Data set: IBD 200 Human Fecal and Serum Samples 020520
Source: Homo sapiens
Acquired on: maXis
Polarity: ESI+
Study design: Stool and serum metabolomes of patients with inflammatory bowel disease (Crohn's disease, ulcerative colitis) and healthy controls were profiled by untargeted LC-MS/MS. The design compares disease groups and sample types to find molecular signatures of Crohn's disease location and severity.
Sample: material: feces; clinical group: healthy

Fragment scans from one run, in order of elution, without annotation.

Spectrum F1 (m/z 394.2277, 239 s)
#Product m/z	Abundance (%)
303.1692	7
272.1257	25
271.1166	14
181.1078	13
180.1012	100
138.0904	10
136.0801	3
124.0750	31
120.0834	12
86.0959	3

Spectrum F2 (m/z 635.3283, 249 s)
#Product m/z	Abundance (%)
513.2496	3
512.2397	17
510.2198	4
470.2578	7
469.2589	25
468.2527	3
466.2220	2
346.1789	2
345.1736	20
344.1733	100
343.1662	57
293.1892	2
260.0959	3
251.0916	2
180.1023	4
175.1187	3

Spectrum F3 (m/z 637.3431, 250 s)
#Product m/z	Abundance (%)
513.2412	4
512.2377	16
470.2598	9
469.2581	20
468.2497	2
346.1819	2
345.1755	24
344.1723	100
343.1650	40

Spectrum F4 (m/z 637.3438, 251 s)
#Product m/z	Abundance (%)
602.0205	4
513.2430	9
512.2417	20
480.2374	2
471.2714	3
470.2603	9
469.2538	14
411.1616	3
345.1741	23
344.1719	100
343.1633	38
329.1552	2
303.1743	2
271.1438	2
180.1020	5
120.0784	3

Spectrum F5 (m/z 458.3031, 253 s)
#Product m/z	Abundance (%)
415.3017	38
414.2989	100
397.2969	9
396.2840	5
327.2897	7
285.1270	5
283.1513	4
209.0766	5
180.0997	4
126.0887	4
121.0841	5
98.0967	4

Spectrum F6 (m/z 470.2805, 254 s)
#Product m/z	Abundance (%)
468.3057	8
435.1038	8
349.1726	5
346.1816	25
345.1795	100
344.1702	47
343.1595	6
286.1681	7
285.1569	24
272.1509	10
192.1032	5
180.1020	23
168.0991	9
166.0853	26
156.0766	33
126.0914	9
110.0698	29
84.0829	7
83.0851	7

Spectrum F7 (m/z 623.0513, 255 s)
#Product m/z	Abundance (%)
559.0229	4
558.0172	31
541.0096	10
540.0079	100
478.9879	6
477.9893	39
475.9940	22
457.9847	7
455.9878	18
415.9716	11
413.9753	12
393.9708	20
351.9575	9
331.9544	8
289.9437	4
125.9918	5

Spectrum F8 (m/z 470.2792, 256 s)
#Product m/z	Abundance (%)
468.3060	9
422.2995	7
347.1869	6
346.1845	28
345.1803	100
344.1693	12
327.1655	5
285.1647	8
206.0442	6
180.0975	15
166.0844	12
156.0732	10
126.0908	8
110.0698	6

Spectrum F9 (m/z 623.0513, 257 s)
#Product m/z	Abundance (%)
558.0167	34
541.0068	12
540.0056	100
477.9890	38
475.9937	18
457.9804	6
455.9869	14
415.9731	15
413.9746	10
393.9723	17
351.9577	5
331.9538	8
289.9426	6

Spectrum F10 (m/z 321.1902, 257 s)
#Product m/z	Abundance (%)
196.0944	4
194.0796	5
179.0917	7
178.0843	22
168.1012	30
166.0870	8
151.0932	8
150.0895	44
148.0743	23
136.0754	82
134.0970	6
134.0604	7
126.0916	33
109.0859	5
108.0802	100
106.0669	6
83.0848	28
79.0542	8

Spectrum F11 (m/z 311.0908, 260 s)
#Product m/z	Abundance (%)
245.1018	14
230.0811	7
220.0215	2
218.0225	19
173.0568	7
157.0779	7
157.0135	3
156.0759	100
156.0111	61
155.0679	7
154.0618	4
127.0498	5
126.0668	3
109.0485	2
108.0435	37
92.0493	25

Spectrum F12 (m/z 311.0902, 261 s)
#Product m/z	Abundance (%)
245.1012	6
230.0801	3
218.0230	3
173.0579	11
157.0784	5
156.0761	100
156.0108	19
155.0680	5
154.0606	15
141.0520	11
127.0501	6
126.0636	4
125.0579	3
124.0512	4
109.0466	4
108.0439	70
93.0549	10
92.0491	55
82.0290	3
80.0487	4
65.0383	7

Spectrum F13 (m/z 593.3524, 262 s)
#Product m/z	Abundance (%)
591.3168	15
472.2788	3
471.2716	15
470.2645	31
469.2539	38
468.2502	100
467.2390	4
466.2346	6
403.0173	2
346.1857	13
345.1802	69
344.1698	59
343.1642	65
343.1133	2
319.0183	2
300.1873	3
285.1635	3
272.1532	2
180.1026	7
166.0852	5
152.0756	3

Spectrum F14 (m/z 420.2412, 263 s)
#Product m/z	Abundance (%)
317.1783	6
297.1493	6
296.1491	23
295.1438	100
294.1353	18
221.1058	10
190.0349	6
180.1025	11
120.0822	7
83.0882	7

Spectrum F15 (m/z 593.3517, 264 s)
#Product m/z	Abundance (%)
591.3159	3
470.2602	6
469.2562	19
468.2493	25
346.1781	3
345.1760	22
344.1724	100
343.1649	53

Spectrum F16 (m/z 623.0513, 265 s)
#Product m/z	Abundance (%)
593.3330	14
558.0162	34
541.0103	10
540.0060	100
478.9840	5
477.9887	42
475.9934	19
469.2547	5
468.2496	21
457.9807	6
455.9866	18
415.9743	13
413.9769	12
393.9712	17
353.9582	5
351.9613	8
344.1744	7
343.1631	4
331.9529	10
289.9450	7

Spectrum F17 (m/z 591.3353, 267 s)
#Product m/z	Abundance (%)
471.2685	13
470.2648	100
469.2567	4
468.2492	4
346.1835	4
345.1803	46
344.1726	21
343.1653	14
180.1027	2
166.0860	3

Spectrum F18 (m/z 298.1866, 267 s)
#Product m/z	Abundance (%)
286.1595	14
285.1585	35
271.1438	13
261.1079	13
213.1411	11
211.1221	18
180.1017	29
178.0904	18
168.1004	16
166.0873	55
164.0696	11
126.0904	100
125.0848	12
123.1180	12
123.0767	13
123.0425	13
83.0860	31

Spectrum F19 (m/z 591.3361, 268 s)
#Product m/z	Abundance (%)
471.2684	12
470.2650	100
469.2589	3
468.2498	3
346.1834	5
345.1809	52
344.1728	20
343.1649	12
166.0862	4

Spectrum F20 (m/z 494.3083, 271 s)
#Product m/z	Abundance (%)
416.3453	5
415.3397	48
414.3361	100
414.2547	2
412.3232	3
397.3332	18
396.3284	54
361.1603	4
336.1089	2
293.1259	2
242.1121	2
91.0594	3

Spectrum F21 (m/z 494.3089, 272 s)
#Product m/z	Abundance (%)
416.3428	5
415.3396	38
414.3382	100
397.3297	19
396.3259	60
235.1342	3
180.0979	2
179.0680	2

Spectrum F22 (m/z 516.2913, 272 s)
#Product m/z	Abundance (%)
434.1377	22
397.3297	76
396.3334	100
393.1105	23
389.1843	21
363.0406	24
295.1212	23
292.1186	27
237.1043	23

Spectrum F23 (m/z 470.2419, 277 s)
#Product m/z	Abundance (%)
467.2885	6
467.2263	6
346.1492	29
345.1454	100
317.1435	6
315.1486	5
311.1432	6
249.0595	7
225.1144	6
222.9007	6
181.0858	7
180.1034	14
171.0586	6
168.0981	5
164.0720	5
157.0608	6
139.0053	6
133.0999	7

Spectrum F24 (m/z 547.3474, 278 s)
#Product m/z	Abundance (%)
545.3040	13
430.2952	5
424.2500	10
423.2441	29
422.2411	77
421.2337	29
420.2212	9
420.0283	5
419.2256	6
406.2126	6
397.2467	5
373.1389	6
299.1707	23
298.1670	100
297.1610	32
273.1677	6
272.1483	20
271.1440	12
255.1446	10
180.1030	12
126.0904	7
124.0789	6

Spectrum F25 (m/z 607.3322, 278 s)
#Product m/z	Abundance (%)
555.2562	4
484.2807	3
483.2359	5
482.2255	4
481.2599	3
359.1942	3
358.1847	3
347.1534	5
318.1566	6
317.1500	26
315.1307	4
304.1716	10
303.1694	40
301.1560	9
257.1626	4
182.0799	5
181.1062	4
180.1010	100
179.0942	3
125.0632	3
124.0746	3
122.0621	3

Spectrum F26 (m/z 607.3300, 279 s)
#Product m/z	Abundance (%)
484.2289	4
472.1881	3
341.2513	3
325.1909	5
318.1556	7
317.1479	14
315.1378	7
304.1733	10
303.1699	66
301.1544	7
181.1048	23
180.1015	100
175.1155	4
148.0728	4
138.0913	5
133.0843	6
124.0761	3
89.0582	7

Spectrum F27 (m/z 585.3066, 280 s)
#Product m/z	Abundance (%)
463.2170	5
404.2157	6
382.0199	5
329.1898	10
311.1693	5
270.1133	5
222.0903	7
221.0902	74
203.0829	12
185.1349	7
184.1317	56
177.1003	5
164.0665	5
157.1423	7
156.1389	12
146.0601	19
127.1106	6
123.0431	6
121.0847	12
120.0807	100
118.0623	9
103.0546	5

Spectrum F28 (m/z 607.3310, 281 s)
#Product m/z	Abundance (%)
482.2244	10
358.1872	6
357.1783	7
317.1447	10
304.1716	6
303.1678	26
302.1574	10
281.1339	6
243.0781	5
219.0892	5
181.1063	11
180.1009	100

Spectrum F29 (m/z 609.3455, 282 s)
#Product m/z	Abundance (%)
609.3433	4
607.2836	6
357.1766	4
347.1602	4
319.1551	3
304.1705	14
303.1700	65
287.1398	5
249.1147	4
182.0798	4
181.1051	11
180.1006	100
166.0868	8
157.0801	4
102.0661	7
89.0594	4

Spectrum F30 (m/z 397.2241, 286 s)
#Product m/z	Abundance (%)
273.1315	17
272.1282	100
257.1042	11
254.1186	4
226.1232	3
213.1131	3
212.1078	5
200.1065	3
199.1024	3
166.0859	2
107.0476	2
